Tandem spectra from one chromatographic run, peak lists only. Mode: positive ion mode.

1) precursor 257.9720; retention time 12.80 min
124.972 236
133.980 221
197.103 145
198.928 643
208.930 177
214.918 415
216.938 265
218.944 199
234.954 999
250.945 196

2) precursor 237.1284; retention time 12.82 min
103.052 94
120.081 457
166.086 999
194.918 79
198.930 269
200.926 89
200.945 94
216.941 270
234.953 206
237.125 145

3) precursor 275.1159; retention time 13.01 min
116.934 160
134.941 184
162.939 198
198.931 891
199.924 150
216.943 772
234.951 999
235.955 171
252.961 330
257.960 276

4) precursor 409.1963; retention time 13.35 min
132.084 133
144.083 142
146.062 314
147.059 92
188.070 999
189.070 221
205.100 501
206.101 91
207.104 81
406.161 72

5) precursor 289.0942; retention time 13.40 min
117.056 87
156.013 111
219.899 101
225.951 85
231.087 120
243.045 135
261.050 222
275.915 79
279.053 99
289.090 999

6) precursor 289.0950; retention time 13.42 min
171.112 756
197.041 714
210.261 655
212.921 630
235.100 529
237.872 781
243.043 605
253.882 596
261.052 999
279.083 554

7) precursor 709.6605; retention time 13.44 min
106.052 130
129.103 999
201.088 114
213.086 214
226.118 120
240.132 214
244.125 135
415.156 94
452.212 96
661.552 107

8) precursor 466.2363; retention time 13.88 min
109.993 494
290.903 512
344.798 584
350.879 566
363.167 506
374.819 506
385.980 494
428.857 524
446.868 999
448.210 807

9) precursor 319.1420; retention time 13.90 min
162.141 221
173.139 335
204.089 393
211.901 239
233.998 368
253.087 221
254.084 228
261.130 999
269.915 285
271.931 228

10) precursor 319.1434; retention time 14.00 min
153.075 58
193.057 57
223.927 67
241.894 55
241.925 58
261.131 999
262.126 227
269.921 116
276.915 74
308.975 58

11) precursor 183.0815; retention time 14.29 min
115.971 90
124.976 120
133.982 82
138.961 117
139.057 96
142.990 83
145.009 108
161.064 247
166.955 101
183.080 999

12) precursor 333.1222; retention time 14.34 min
106.073 59
258.898 149
260.924 58
270.131 59
275.115 260
276.905 157
292.899 72
294.912 210
315.888 60
333.118 999

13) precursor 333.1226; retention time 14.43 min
217.107 169
258.895 130
260.914 84
275.109 999
276.114 104
276.906 310
287.107 61
294.927 115
294.981 81
320.868 67

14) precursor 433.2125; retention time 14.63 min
201.127 810
310.746 693
342.826 585
350.858 639
352.864 855
378.812 621
389.096 612
393.260 648
414.837 999
416.868 693

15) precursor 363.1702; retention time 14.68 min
256.925 77
285.989 75
290.896 100
300.899 98
305.156 999
305.864 142
306.163 164
309.883 89
323.899 147
328.408 80

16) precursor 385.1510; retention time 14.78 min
129.109 704
165.048 657
193.045 737
215.890 684
254.873 684
282.883 999
317.157 711
318.900 684
345.147 650
365.131 878

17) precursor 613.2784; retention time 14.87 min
437.081 69
437.236 999
438.233 318
439.238 56
440.218 48
443.778 46
462.739 50
487.656 46
536.416 45
609.846 45

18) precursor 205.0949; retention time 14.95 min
100.991 89
130.046 68
139.047 117
143.009 105
145.014 91
156.970 152
166.984 72
183.076 188
200.945 108
205.091 999

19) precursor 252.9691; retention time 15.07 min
154.963 164
198.928 760
212.923 190
216.940 639
217.944 188
218.940 204
221.921 192
234.950 999
235.949 162
252.965 159

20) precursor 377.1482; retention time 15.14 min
254.878 151
261.130 135
273.854 151
290.899 166
299.913 135
319.137 999
320.869 161
338.872 198
346.867 170
350.864 161

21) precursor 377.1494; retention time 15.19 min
171.102 31
261.131 266
262.140 77
290.902 39
308.311 35
319.137 999
320.138 151
320.863 39
330.391 34
346.877 34

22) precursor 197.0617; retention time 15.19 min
114.969 219
120.950 214
145.016 266
146.037 500
156.971 351
158.001 233
159.048 276
168.053 999
174.977 393
194.905 283

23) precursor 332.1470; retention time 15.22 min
203.068 323
204.068 452
205.076 369
231.058 577
231.093 294
245.108 999
246.106 293
286.141 188
288.151 340
314.129 447

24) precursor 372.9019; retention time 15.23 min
140.983 146
224.033 144
307.668 222
319.135 999
336.866 267
337.878 190
353.890 206
354.883 479
355.167 184
356.882 253

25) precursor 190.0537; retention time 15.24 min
116.051 314
143.950 57
144.044 999
145.047 135
160.066 60
162.056 476
163.059 71
172.045 71
172.974 82
190.050 419

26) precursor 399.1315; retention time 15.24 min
149.007 249
320.885 427
333.358 360
334.194 312
341.117 999
342.122 316
343.187 272
350.873 257
355.887 288
380.120 280

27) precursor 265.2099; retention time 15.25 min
143.092 260
198.167 260
214.175 461
215.176 265
225.975 260
235.175 999
236.888 295
243.924 260
244.179 628
257.199 282

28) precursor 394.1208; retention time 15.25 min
145.017 657
159.034 801
189.042 555
203.060 999
221.071 324
233.070 645
247.084 531
277.094 372
335.095 405
368.878 351

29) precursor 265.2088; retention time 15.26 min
161.135 319
198.156 654
206.168 421
207.160 776
212.919 227
215.182 262
230.935 236
235.175 999
244.177 584
245.181 252

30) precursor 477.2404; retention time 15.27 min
260.122 833
344.171 820
359.150 794
366.066 961
375.294 833
395.182 833
414.481 999
419.934 986
474.852 833
475.194 807

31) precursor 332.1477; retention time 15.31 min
191.061 100
203.063 205
204.070 300
205.075 261
231.057 401
231.092 196
245.110 999
246.112 137
288.151 557
314.131 580

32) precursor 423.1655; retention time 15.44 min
127.012 453
145.017 583
189.042 999
203.057 475
233.073 806
247.093 587
277.097 529
277.138 439
291.107 462
321.126 408

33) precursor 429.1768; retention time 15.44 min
253.059 606
254.890 686
317.125 686
338.884 747
357.855 747
358.862 707
414.858 999
426.503 707
426.835 626
427.138 707

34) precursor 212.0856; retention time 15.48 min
106.965 521
115.968 532
117.038 320
124.975 456
133.980 851
139.051 779
145.017 733
161.065 999
183.077 562
194.911 382

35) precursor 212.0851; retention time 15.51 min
115.969 733
124.975 711
126.047 602
133.978 513
139.053 801
145.019 651
161.066 999
172.971 508
183.078 906
194.911 628

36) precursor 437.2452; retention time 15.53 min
166.061 728
313.081 804
323.888 684
328.877 858
332.869 814
342.845 999
361.002 728
378.881 695
396.915 717
424.510 695

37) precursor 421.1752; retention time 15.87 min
266.854 282
305.157 340
305.846 190
350.874 242
363.161 999
364.169 174
373.364 190
374.221 179
397.866 174
416.150 171

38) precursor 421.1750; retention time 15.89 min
282.897 28
305.160 96
306.159 37
319.137 33
323.863 28
363.163 505
364.161 114
365.174 47
375.221 28
421.169 999

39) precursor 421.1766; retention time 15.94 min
305.156 175
306.156 61
345.152 24
363.163 999
364.165 156
365.166 75

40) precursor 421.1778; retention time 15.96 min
305.159 253
306.161 41
363.164 999
364.168 181
365.167 35

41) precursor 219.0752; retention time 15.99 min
117.038 213
126.045 107
139.052 322
145.016 140
146.040 204
161.065 239
168.054 144
181.062 164
190.065 332
219.072 999

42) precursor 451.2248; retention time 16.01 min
217.966 218
274.121 183
321.897 175
393.213 999
394.217 447
411.922 195
412.338 175
428.854 212
430.842 215
445.803 180

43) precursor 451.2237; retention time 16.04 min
120.082 50
360.360 46
378.857 66
392.830 40
393.211 999
394.211 222
396.843 42
414.855 55
421.336 41
432.868 38

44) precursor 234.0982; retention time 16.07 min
139.049 720
145.018 563
158.924 470
161.065 504
183.079 504
198.931 823
199.932 583
200.954 485
205.092 641
216.944 999

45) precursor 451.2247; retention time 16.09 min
393.211 999
394.214 150
395.219 38

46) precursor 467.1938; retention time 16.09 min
189.044 802
233.066 999
233.897 515
277.095 636
365.146 780
369.878 537
389.401 522
428.843 530
451.201 522
465.144 651

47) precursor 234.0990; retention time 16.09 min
139.052 791
161.067 401
183.076 602
196.085 508
198.925 487
203.074 913
205.093 852
212.083 414
214.918 573
216.943 999

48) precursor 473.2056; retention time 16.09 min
207.065 747
275.776 747
287.156 804
330.884 747
357.836 838
386.808 769
411.414 838
413.320 999
420.268 792
428.484 781

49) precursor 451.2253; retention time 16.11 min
393.211 999
394.213 202
395.213 30

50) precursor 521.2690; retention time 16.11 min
110.072 497
115.055 434
120.081 453
157.062 854
175.070 844
181.107 288
203.066 999
237.122 275
498.495 439
514.919 281

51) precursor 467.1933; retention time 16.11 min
145.017 631
189.043 842
221.070 669
233.071 999
251.079 969
351.374 736
361.848 586
365.153 616
410.832 541
415.935 541

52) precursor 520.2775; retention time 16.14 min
120.080 722
157.060 793
175.071 999
181.109 465
203.069 760
223.154 330
343.154 365
475.245 328
514.269 507
514.594 735

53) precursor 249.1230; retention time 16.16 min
139.052 625
145.017 799
161.063 614
163.963 960
173.933 620
189.043 999
200.951 670
205.093 787
227.106 676
233.067 899

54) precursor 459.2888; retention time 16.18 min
133.086 489
175.090 154
177.111 635
178.115 130
219.124 121
221.138 166
309.197 136
415.247 149
416.255 141
459.284 999

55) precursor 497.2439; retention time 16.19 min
203.070 999
275.862 473
370.388 458
371.790 481
386.785 466
389.844 668
392.132 488
405.688 481
450.825 556
489.190 488

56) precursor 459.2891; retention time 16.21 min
133.084 999
175.100 144
177.112 688
178.116 206
221.139 373
265.159 247
309.196 123
353.204 127
371.225 158
415.246 243

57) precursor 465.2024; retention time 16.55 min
314.856 46
321.873 45
332.866 45
349.187 244
350.190 93
363.153 51
392.832 56
407.189 999
408.189 267
409.200 71

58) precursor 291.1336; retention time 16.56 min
139.056 999
196.083 623
207.052 733
233.071 706
241.894 688
252.912 697
259.055 623
260.919 935
269.114 889
277.097 623

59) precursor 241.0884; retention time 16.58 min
139.048 124
145.016 126
159.048 213
168.055 220
181.064 156
190.065 168
203.079 110
212.083 344
221.928 126
241.085 999

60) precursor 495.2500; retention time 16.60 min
332.857 73
351.882 72
411.152 100
421.900 71
437.237 999
438.135 71
438.243 221
439.257 176
462.795 78
484.457 88

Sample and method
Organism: Homo sapiens
Acquired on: maXis
Study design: Metabolomics of human cystic fibrosis lung tissue samples analysed by mass spectrometry.
Clinical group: cystic fibrosis
Material: lung tissue
Method: maXis instrument
Data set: CysticFibrosis LungTissue
Tags: Cysticn Fibrosis, lung
Repository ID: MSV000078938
